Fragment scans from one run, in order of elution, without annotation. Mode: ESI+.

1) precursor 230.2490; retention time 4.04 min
n          m/z (Th)   RA
================================
1          230.2490   1000
2          212.2390   362
3          131.9779   49

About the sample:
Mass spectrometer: Maxis II HD
Preparation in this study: Commercial lipid standards diluted in solvent, 5 uL injected, positive ion mode on a Maxis II HD qTOF.
This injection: method: positive mode, Maxis II HD qTOF; material: TLC neutral glycosphingolipid mixture standard; run type: standard
Study: Lipid standards and lipid mixtures
